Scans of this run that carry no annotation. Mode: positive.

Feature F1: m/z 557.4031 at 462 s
[87.0424,3]
[133.0841,5]
[167.0661,3]
[177.1195,2]
[183.1361,2]
[281.2986,3]
[299.1454,2]
[311.2937,15]
[312.2956,3]
[515.3671,5]
[553.2080,2]
[553.8647,3]
[554.1002,3]
[554.3746,24]
[554.8686,16]
[555.3841,11]
[555.8834,3]
[557.4019,100]

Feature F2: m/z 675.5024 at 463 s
[89.0612,3]
[121.0931,1]
[184.0799,2]
[189.1134,1]
[199.1358,3]
[215.1228,1]
[267.1579,1]
[283.2634,2]
[309.2781,3]
[311.2925,1]
[671.7661,1]
[671.9228,3]
[671.9570,3]
[672.4467,5]
[672.9407,2]
[673.4614,8]
[673.9163,3]
[675.5017,100]

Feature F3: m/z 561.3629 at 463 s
[99.0797,3]
[109.1025,3]
[133.0844,5]
[215.1329,2]
[221.1313,2]
[281.2996,8]
[283.2531,3]
[283.2790,3]
[311.2895,11]
[312.3033,3]
[426.7479,2]
[558.3523,3]
[558.4095,9]
[558.8714,3]
[559.3489,2]
[559.3922,5]
[559.4236,6]
[561.3615,100]

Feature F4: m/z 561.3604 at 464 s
[89.0585,4]
[143.0980,3]
[162.9934,3]
[221.1550,5]
[227.2371,6]
[281.2934,9]
[283.2851,3]
[311.2953,21]
[312.2987,3]
[365.2606,3]
[378.2197,4]
[527.3989,3]
[550.3972,5]
[558.3955,13]
[558.4403,6]
[559.3720,12]
[559.4059,11]
[561.3622,100]

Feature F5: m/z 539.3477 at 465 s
[95.0825,3]
[127.1430,2]
[133.0868,4]
[161.1123,2]
[167.0733,2]
[199.1348,2]
[213.1538,2]
[311.2940,12]
[312.2932,6]
[315.7330,2]
[321.7258,2]
[392.7477,2]
[432.1637,2]
[528.3469,2]
[536.3865,3]
[537.3193,2]
[537.3634,11]
[539.3467,100]

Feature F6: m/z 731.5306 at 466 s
[89.0586,2]
[133.0835,5]
[169.1252,2]
[199.1329,2]
[215.1315,6]
[225.1085,2]
[283.2630,2]
[309.2772,10]
[311.2912,10]
[312.2942,5]
[463.2567,2]
[727.4451,4]
[727.9534,37]
[728.4516,17]
[728.9668,3]
[729.4776,10]
[729.9552,3]
[731.5275,100]

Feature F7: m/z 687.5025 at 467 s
[81.0293,2]
[117.0910,3]
[175.1371,2]
[215.1477,3]
[216.1301,2]
[227.1302,2]
[307.2611,2]
[309.2759,3]
[310.2769,2]
[311.2934,5]
[312.2998,1]
[413.1983,1]
[683.9231,8]
[684.4529,3]
[684.9338,4]
[685.4492,18]
[685.5623,1]
[687.5017,100]

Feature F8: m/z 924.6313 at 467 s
[227.2020,2]
[639.3555,3]
[920.5963,2]
[920.6661,1]
[921.6222,2]
[922.0143,2]
[922.5927,1]
[923.0330,1]
[923.0715,1]
[924.6304,100]

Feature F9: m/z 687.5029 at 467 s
[117.0878,6]
[133.0861,3]
[134.0875,2]
[177.1121,3]
[186.1212,4]
[215.1287,6]
[215.1527,3]
[233.1777,4]
[244.1684,2]
[309.2784,7]
[311.2865,10]
[312.2998,5]
[683.9237,19]
[684.4345,16]
[684.5150,4]
[684.9212,5]
[685.4454,17]
[687.5016,100]

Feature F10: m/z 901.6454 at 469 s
[89.0577,5]
[133.0828,5]
[184.0713,11]
[227.1968,9]
[309.2765,8]
[310.1974,3]
[311.2927,100]
[312.2987,16]
[539.4119,3]
[897.5842,6]
[898.0518,3]
[898.5950,9]
[899.5599,13]
[899.7411,4]
[901.6490,18]

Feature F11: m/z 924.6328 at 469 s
[89.0599,3]
[147.1187,2]
[227.1995,13]
[228.2043,2]
[309.2897,2]
[419.2102,2]
[840.5234,3]
[920.5331,4]
[920.5762,2]
[921.0930,3]
[921.5453,5]
[921.6111,5]
[921.6751,3]
[921.9353,2]
[922.0093,13]
[922.5611,4]
[923.0015,3]
[924.6307,100]

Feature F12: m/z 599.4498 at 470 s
[89.0595,3]
[121.1073,2]
[133.0873,2]
[145.0879,2]
[166.0918,1]
[309.2903,1]
[310.2721,2]
[311.2990,2]
[314.2095,1]
[439.3642,2]
[596.3907,2]
[596.4517,1]
[596.8898,2]
[597.3950,48]
[599.4478,100]

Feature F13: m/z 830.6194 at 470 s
[89.0577,5]
[133.0871,12]
[309.2800,3]
[311.2949,100]
[312.2974,24]
[551.3052,5]
[769.5672,3]
[813.5934,5]
[826.5204,5]
[827.5386,6]
[828.0122,4]
[828.5616,3]
[830.6216,53]

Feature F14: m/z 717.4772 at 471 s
[183.1003,2]
[184.0726,3]
[215.1284,2]
[256.1727,2]
[309.2777,3]
[347.2921,2]
[393.1982,2]
[407.1832,2]
[433.2057,2]
[659.4739,6]
[712.9481,2]
[713.4773,13]
[713.9559,2]
[714.4039,2]
[714.4859,21]
[715.4835,13]
[715.9628,2]
[717.4774,100]

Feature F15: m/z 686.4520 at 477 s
[89.0610,3]
[113.1317,2]
[133.0838,4]
[135.1184,2]
[144.0771,3]
[177.1134,2]
[221.1366,2]
[254.1444,2]
[311.2988,2]
[339.3251,2]
[549.3030,2]
[675.4641,3]
[675.9697,2]
[683.4612,2]
[683.5095,2]
[683.9738,7]
[684.4698,17]
[686.4521,100]

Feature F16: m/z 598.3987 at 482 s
[89.0578,2]
[133.0855,3]
[137.1277,1]
[177.1130,1]
[217.2000,1]
[325.2712,1]
[402.2984,1]
[410.3429,1]
[455.3787,1]
[461.2646,2]
[579.4432,2]
[587.4003,2]
[587.9086,2]
[595.3655,2]
[595.4507,1]
[595.9187,6]
[596.4255,3]
[598.3979,100]

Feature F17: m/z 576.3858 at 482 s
[133.0850,2]
[155.0952,1]
[161.1294,1]
[166.0911,1]
[177.1136,2]
[188.1013,1]
[210.1155,1]
[254.1454,3]
[276.1542,1]
[337.3105,5]
[439.7591,1]
[565.3875,2]
[565.8979,4]
[573.4270,4]
[573.9205,1]
[574.3632,1]
[574.4071,3]
[576.3847,100]

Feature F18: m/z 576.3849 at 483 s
[89.0573,3]
[133.0856,1]
[188.1023,3]
[210.1169,2]
[221.1389,1]
[337.3084,1]
[358.2692,1]
[417.2448,1]
[511.6201,1]
[565.3983,2]
[565.8974,2]
[573.3592,2]
[573.4203,3]
[573.9085,2]
[574.3661,2]
[574.4103,4]
[574.8738,1]
[576.3832,100]

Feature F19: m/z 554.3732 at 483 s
[89.0578,3]
[97.1020,2]
[133.0851,4]
[166.0889,1]
[177.1133,3]
[188.1055,2]
[210.1142,2]
[221.1375,2]
[243.1534,1]
[339.3253,1]
[417.2467,2]
[543.3849,2]
[544.3868,2]
[551.3918,8]
[551.4647,2]
[551.9056,3]
[552.3658,3]
[554.3715,100]

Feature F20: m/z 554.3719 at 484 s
[89.0617,2]
[117.0888,1]
[129.0786,1]
[133.0840,3]
[144.0813,2]
[177.1119,2]
[188.1027,2]
[210.1109,1]
[254.1436,2]
[276.1537,1]
[311.2956,1]
[465.2748,2]
[543.3810,4]
[551.3980,3]
[551.8885,2]
[552.3851,4]
[552.8492,1]
[554.3714,100]

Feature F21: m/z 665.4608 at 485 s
[101.0540,2]
[168.1069,2]
[184.0739,3]
[189.1133,1]
[227.1317,2]
[311.2960,1]
[409.2190,9]
[477.3529,5]
[478.3561,2]
[505.3481,6]
[506.3564,4]
[649.4726,2]
[662.4008,2]
[662.4597,2]
[662.9288,2]
[663.4460,4]
[663.4806,5]
[665.4590,100]

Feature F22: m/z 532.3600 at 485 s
[89.0572,2]
[117.0929,1]
[133.0864,2]
[177.1101,2]
[210.1124,2]
[221.1411,1]
[243.1529,1]
[276.1539,1]
[314.2396,1]
[337.3081,1]
[351.1998,1]
[521.3566,2]
[522.3685,1]
[525.2923,1]
[529.3986,2]
[529.8768,1]
[530.3926,2]
[532.3583,100]

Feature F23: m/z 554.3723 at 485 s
[133.0867,3]
[144.0784,3]
[177.1138,3]
[221.1324,2]
[265.1786,3]
[355.2409,2]
[381.0752,2]
[481.2719,2]
[537.3912,2]
[543.3739,3]
[543.8812,4]
[551.3876,7]
[551.6207,3]
[551.9062,3]
[552.3369,3]
[552.3940,9]
[552.8508,3]
[554.3720,100]

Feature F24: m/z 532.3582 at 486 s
[85.1005,2]
[89.0613,4]
[133.0829,2]
[144.0728,1]
[197.2241,2]
[210.1102,2]
[333.1835,1]
[358.2707,1]
[358.7653,2]
[395.2233,2]
[396.2313,2]
[491.6667,2]
[521.8721,3]
[529.4337,2]
[529.8777,2]
[530.3613,2]
[530.3944,2]
[532.3579,100]

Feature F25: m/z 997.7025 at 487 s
[121.0945,2]
[133.0845,2]
[171.1005,2]
[215.1251,3]
[293.2304,2]
[309.2715,2]
[549.3876,2]
[644.3647,2]
[775.5358,2]
[993.1122,3]
[993.6063,3]
[993.6989,5]
[993.7443,4]
[994.6262,3]
[994.6671,3]
[995.6347,5]
[995.6786,5]
[997.7004,100]

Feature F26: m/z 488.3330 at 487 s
[89.0604,3]
[133.0875,4]
[166.0903,2]
[177.1105,2]
[210.1172,2]
[232.1187,1]
[233.1068,1]
[235.1333,3]
[281.2621,1]
[309.1990,1]
[313.2676,1]
[320.1814,1]
[341.3319,1]
[351.2029,2]
[477.3899,1]
[485.3896,2]
[486.3578,1]
[488.3322,100]

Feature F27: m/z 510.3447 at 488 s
[83.0854,3]
[113.0683,3]
[122.0359,3]
[131.0827,3]
[206.1216,3]
[210.1173,4]
[261.1292,4]
[373.2132,5]
[388.2360,3]
[438.3465,3]
[467.3456,5]
[493.4087,3]
[507.3924,3]
[508.0703,3]
[508.3365,4]
[508.3758,3]
[508.4319,4]
[510.3457,100]

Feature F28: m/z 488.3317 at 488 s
[111.0706,1]
[133.0789,2]
[144.0782,2]
[166.0886,3]
[183.2096,3]
[232.1244,1]
[233.1125,6]
[234.1146,3]
[235.1225,2]
[298.1635,2]
[379.0063,2]
[485.3271,2]
[485.7451,1]
[485.8303,1]
[486.3364,2]
[486.3893,1]
[486.8259,1]
[488.3315,100]

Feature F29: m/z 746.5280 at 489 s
[115.0763,32]
[117.0898,61]
[125.0924,27]
[133.0828,28]
[157.1048,35]
[175.1307,44]
[186.1211,26]
[273.1882,33]
[321.2379,29]
[323.2640,33]
[331.2251,28]
[483.3700,56]
[742.9855,26]
[743.4596,70]
[743.5051,55]
[743.9793,51]
[744.4935,100]
[745.0012,50]

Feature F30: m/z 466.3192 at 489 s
[89.0600,5]
[95.0869,6]
[133.0806,5]
[135.1177,5]
[145.1044,7]
[154.1324,5]
[210.1115,7]
[211.1324,7]
[237.1707,6]
[238.1142,6]
[264.2076,5]
[283.2594,6]
[322.0865,5]
[329.1819,6]
[463.2620,9]
[464.0877,5]
[464.3186,6]
[466.3177,100]

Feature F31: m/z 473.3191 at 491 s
[111.0785,5]
[123.1151,5]
[147.1170,13]
[153.0604,6]
[173.0344,9]
[213.1469,5]
[214.1490,6]
[249.0688,47]
[251.0463,6]
[305.1276,34]
[306.1338,24]
[361.1953,100]
[362.1956,37]
[363.2050,6]
[417.2542,73]
[418.2512,11]
[471.3282,10]
[473.3182,72]

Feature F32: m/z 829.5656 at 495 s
[199.1326,3]
[227.1295,3]
[309.2812,2]
[311.2981,2]
[517.3903,2]
[807.5558,2]
[825.5545,5]
[825.8271,2]
[825.9683,2]
[826.0508,2]
[826.4824,2]
[826.5294,2]
[826.5975,3]
[827.0430,3]
[827.5204,5]
[827.5835,5]
[828.0154,2]
[829.5634,100]

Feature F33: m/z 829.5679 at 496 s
[110.0880,4]
[125.0979,5]
[215.1232,4]
[227.1212,4]
[309.2793,9]
[311.2991,7]
[312.2978,6]
[745.4794,5]
[825.5356,9]
[826.0228,8]
[826.5267,8]
[826.5785,8]
[827.0128,12]
[827.5228,11]
[827.5857,13]
[827.6423,4]
[828.0262,5]
[829.5656,100]

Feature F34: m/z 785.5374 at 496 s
[85.1004,3]
[186.1204,2]
[199.1344,3]
[216.1285,2]
[244.1597,3]
[312.3102,3]
[485.2801,2]
[486.2922,2]
[501.2657,2]
[698.4429,2]
[726.8022,2]
[781.5718,2]
[782.0084,2]
[782.5009,4]
[782.5811,4]
[782.9962,2]
[783.5098,11]
[785.5405,100]

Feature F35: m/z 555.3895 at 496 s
[87.0445,8]
[89.0596,12]
[172.1207,7]
[179.1832,9]
[193.0778,7]
[203.1817,9]
[207.1025,7]
[219.1151,7]
[260.2240,10]
[278.2634,8]
[295.1865,8]
[353.1577,9]
[415.2465,7]
[552.3600,8]
[552.9004,7]
[553.3613,27]
[553.4050,22]
[555.3839,100]

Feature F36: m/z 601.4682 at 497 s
[99.0754,2]
[117.0861,1]
[119.0833,1]
[121.1000,2]
[167.0648,1]
[239.0857,1]
[275.0561,1]
[315.1533,1]
[346.2025,2]
[348.1956,1]
[411.3266,1]
[520.3660,1]
[598.3600,1]
[598.4114,3]
[598.4698,1]
[598.9102,1]
[599.4468,5]
[601.4647,100]

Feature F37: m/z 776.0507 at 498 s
[115.0736,18]
[117.0894,43]
[175.1328,45]
[185.1193,15]
[186.1252,27]
[215.1472,17]
[233.1750,14]
[273.1922,34]
[283.2603,22]
[302.2072,25]
[309.2831,20]
[521.3436,22]
[772.4940,47]
[773.0212,16]
[773.5334,100]
[773.9431,16]
[774.4870,44]
[774.5278,29]

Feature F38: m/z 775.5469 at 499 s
[115.0779,9]
[117.0932,15]
[175.1318,13]
[177.1124,8]
[186.1226,14]
[187.1313,6]
[215.1451,13]
[233.1501,6]
[309.2788,10]
[311.2979,5]
[533.3773,5]
[771.4996,8]
[771.5665,6]
[772.4796,9]
[772.5511,14]
[773.5372,100]
[773.9944,14]
[775.5433,26]

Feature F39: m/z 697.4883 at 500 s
[89.0577,2]
[171.1411,3]
[193.1178,3]
[242.1228,2]
[319.2159,2]
[327.2037,3]
[355.7970,2]
[393.2436,2]
[425.2588,2]
[489.3656,2]
[577.4477,3]
[601.6804,2]
[657.4739,2]
[694.4324,5]
[694.4915,3]
[695.4670,13]
[695.9629,3]
[697.4860,100]

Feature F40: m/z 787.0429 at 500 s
[139.0736,6]
[309.2797,6]
[325.2180,6]
[523.4064,5]
[548.4024,8]
[704.4519,5]
[704.9819,6]
[713.4355,6]
[714.1802,5]
[777.6405,5]
[783.0059,10]
[783.5073,16]
[783.5562,9]
[784.0209,11]
[784.5080,14]
[785.0236,6]
[785.5398,46]
[787.0398,100]

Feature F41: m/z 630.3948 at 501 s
[83.0869,30]
[159.0867,16]
[171.1319,28]
[173.0815,30]
[203.1788,17]
[215.1267,20]
[227.2015,31]
[309.0947,19]
[312.2962,25]
[329.2113,18]
[439.0530,17]
[586.0276,28]
[605.3431,22]
[626.9415,17]
[627.4103,59]
[627.4559,70]
[628.4349,54]
[630.3953,100]

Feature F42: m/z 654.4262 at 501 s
[89.0582,19]
[227.1292,100]
[339.3270,21]
[381.2304,46]
[399.2387,100]
[400.2386,42]
[401.2435,34]
[425.3794,21]
[454.2905,19]
[467.3750,72]
[483.3671,63]
[484.3733,23]
[637.4702,77]
[651.4407,71]
[651.7640,20]
[651.9458,26]
[652.4231,26]
[654.4212,94]

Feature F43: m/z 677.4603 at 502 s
[184.0806,2]
[239.2395,2]
[265.2514,4]
[309.2694,3]
[421.2184,6]
[467.3610,3]
[489.3516,6]
[490.3624,2]
[505.3488,7]
[631.4645,2]
[674.4432,4]
[674.5260,3]
[674.6326,3]
[675.3755,3]
[675.4426,10]
[675.5569,2]
[675.9597,2]
[677.4596,100]

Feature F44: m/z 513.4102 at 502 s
[81.0656,3]
[83.0860,3]
[101.0621,3]
[108.0865,4]
[173.0161,2]
[193.8774,3]
[209.1205,2]
[210.1141,4]
[260.1431,2]
[277.1732,2]
[309.2788,3]
[337.3110,2]
[454.3417,3]
[493.3917,12]
[494.3938,3]
[511.3356,3]
[511.3938,10]
[513.4137,100]

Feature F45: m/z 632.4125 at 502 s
[81.0681,4]
[109.1061,4]
[203.1073,3]
[227.2007,9]
[309.2803,4]
[311.3063,6]
[323.2091,3]
[375.2206,6]
[377.3148,3]
[381.2146,4]
[415.2667,4]
[489.2732,5]
[610.1492,4]
[629.4322,13]
[629.9297,11]
[630.4324,11]
[630.8901,4]
[632.4116,100]

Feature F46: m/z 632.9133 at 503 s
[181.1143,8]
[184.0762,12]
[227.1595,8]
[227.2009,31]
[279.1880,11]
[309.2799,18]
[397.3386,10]
[427.3476,9]
[629.4105,16]
[629.4399,15]
[629.4991,11]
[629.9272,13]
[630.1036,11]
[630.4054,23]
[630.4456,24]
[630.5178,15]
[630.9295,16]
[632.9088,100]

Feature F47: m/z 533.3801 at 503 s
[87.0439,6]
[89.0586,7]
[108.0854,7]
[117.0903,5]
[128.0605,6]
[169.0847,7]
[172.9402,6]
[177.1070,5]
[275.1611,6]
[313.1266,6]
[327.2588,6]
[517.3911,6]
[525.3279,6]
[530.3960,6]
[531.3535,14]
[531.3932,11]
[531.4459,10]
[533.3828,100]

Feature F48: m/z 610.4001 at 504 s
[169.1161,3]
[227.1998,18]
[227.2255,5]
[228.2038,5]
[301.1925,3]
[339.3194,4]
[412.3696,4]
[424.1567,3]
[451.3503,3]
[455.2731,3]
[467.3611,4]
[604.9677,4]
[607.4025,14]
[607.4573,7]
[607.9254,5]
[608.4071,16]
[608.4572,6]
[610.3978,100]

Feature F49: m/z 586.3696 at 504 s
[97.1019,7]
[137.1389,6]
[160.1191,6]
[171.1383,8]
[177.1158,6]
[179.1089,7]
[195.1156,7]
[227.1986,6]
[282.2756,8]
[299.1842,7]
[339.3221,6]
[413.9740,10]
[476.0028,8]
[558.0126,11]
[583.3945,17]
[583.4417,14]
[584.3741,8]
[586.3708,100]

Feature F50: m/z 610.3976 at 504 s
[79.0549,2]
[123.0424,2]
[124.0895,2]
[171.1246,2]
[181.0951,2]
[183.0939,2]
[199.1320,2]
[227.2010,8]
[337.2480,2]
[425.3895,2]
[560.9651,2]
[607.3751,3]
[607.4156,3]
[607.9226,6]
[608.0406,2]
[608.4153,13]
[608.8860,6]
[610.3958,100]

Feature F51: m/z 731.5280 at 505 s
[101.0577,6]
[133.0897,4]
[139.0735,4]
[140.1154,3]
[235.1292,3]
[245.1302,3]
[338.2471,5]
[403.2063,3]
[571.8599,4]
[727.4746,3]
[727.9868,4]
[728.1156,4]
[728.4091,3]
[728.4689,9]
[729.4996,13]
[729.8000,3]
[729.9448,6]
[731.5296,100]

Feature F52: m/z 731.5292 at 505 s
[101.0569,4]
[175.1327,2]
[197.1547,3]
[209.0823,2]
[227.1283,2]
[283.2569,2]
[311.2943,3]
[401.2234,3]
[449.2133,2]
[479.2729,2]
[710.4994,2]
[727.9244,2]
[728.4350,2]
[728.4799,4]
[728.5834,2]
[728.9644,2]
[729.5053,10]
[731.5283,100]

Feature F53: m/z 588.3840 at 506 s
[115.1110,2]
[117.0898,2]
[137.1381,2]
[175.1338,2]
[186.9656,2]
[227.1979,9]
[289.9742,2]
[309.2735,3]
[333.1616,2]
[421.1818,2]
[558.0248,3]
[585.3934,5]
[585.4528,4]
[586.0503,5]
[586.3688,4]
[586.4072,4]
[586.8727,3]
[588.3849,100]

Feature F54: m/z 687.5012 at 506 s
[176.1207,2]
[191.1047,1]
[223.0554,1]
[276.1752,1]
[281.0432,2]
[299.0517,2]
[359.0304,3]
[375.1951,1]
[445.1222,1]
[469.3454,1]
[626.4182,1]
[684.1069,2]
[684.4271,4]
[684.4888,2]
[684.9509,2]
[685.4016,1]
[685.4832,16]
[687.5035,100]

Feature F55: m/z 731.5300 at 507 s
[86.0611,4]
[133.0849,8]
[171.0948,4]
[209.1174,4]
[232.1332,4]
[251.1209,4]
[267.1611,4]
[309.2782,8]
[311.3055,5]
[449.2823,4]
[567.4257,4]
[593.4306,4]
[727.9520,4]
[728.4744,9]
[728.5228,5]
[729.5023,29]
[729.9690,4]
[731.5302,100]

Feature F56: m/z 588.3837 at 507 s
[115.1100,7]
[133.0871,7]
[142.0614,7]
[177.1142,7]
[186.9631,7]
[227.2059,22]
[232.9285,7]
[251.1810,7]
[310.3116,13]
[327.2460,9]
[333.1610,7]
[357.2518,10]
[412.3638,7]
[558.0229,19]
[585.3777,7]
[586.0499,25]
[586.3716,11]
[588.3882,100]

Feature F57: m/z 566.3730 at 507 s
[101.0578,4]
[147.1084,4]
[170.1027,4]
[227.2007,12]
[267.1562,4]
[279.2316,5]
[282.2807,4]
[282.3037,3]
[295.1945,5]
[303.2910,3]
[310.3136,7]
[519.2114,4]
[562.5829,5]
[563.3716,8]
[563.4449,4]
[563.5621,8]
[563.8914,4]
[566.3710,100]

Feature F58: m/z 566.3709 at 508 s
[145.0995,1]
[227.2013,7]
[281.2916,2]
[309.3235,2]
[310.3093,3]
[315.1736,2]
[447.2658,2]
[514.7985,2]
[545.3835,2]
[549.4097,2]
[563.3630,5]
[563.4368,3]
[563.5565,2]
[563.8926,3]
[564.3722,3]
[564.4047,6]
[564.5786,1]
[566.3714,100]

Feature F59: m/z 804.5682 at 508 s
[81.0280,20]
[115.0744,29]
[117.0903,79]
[157.1212,19]
[186.1254,23]
[215.1503,38]
[243.1550,23]
[244.1656,38]
[273.1897,20]
[302.2105,19]
[309.2751,19]
[331.2279,44]
[389.2533,23]
[800.5247,20]
[801.0145,30]
[801.4553,20]
[801.5634,100]
[802.5540,60]

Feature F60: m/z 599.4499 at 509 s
[113.0578,1]
[135.1312,1]
[171.0697,2]
[175.1445,1]
[205.1149,1]
[211.1252,1]
[213.0128,1]
[323.1256,1]
[341.2774,1]
[558.0140,1]
[560.5002,2]
[580.5311,2]
[596.4220,1]
[597.2986,1]
[597.3525,2]
[597.4114,4]
[597.4464,4]
[599.4493,100]
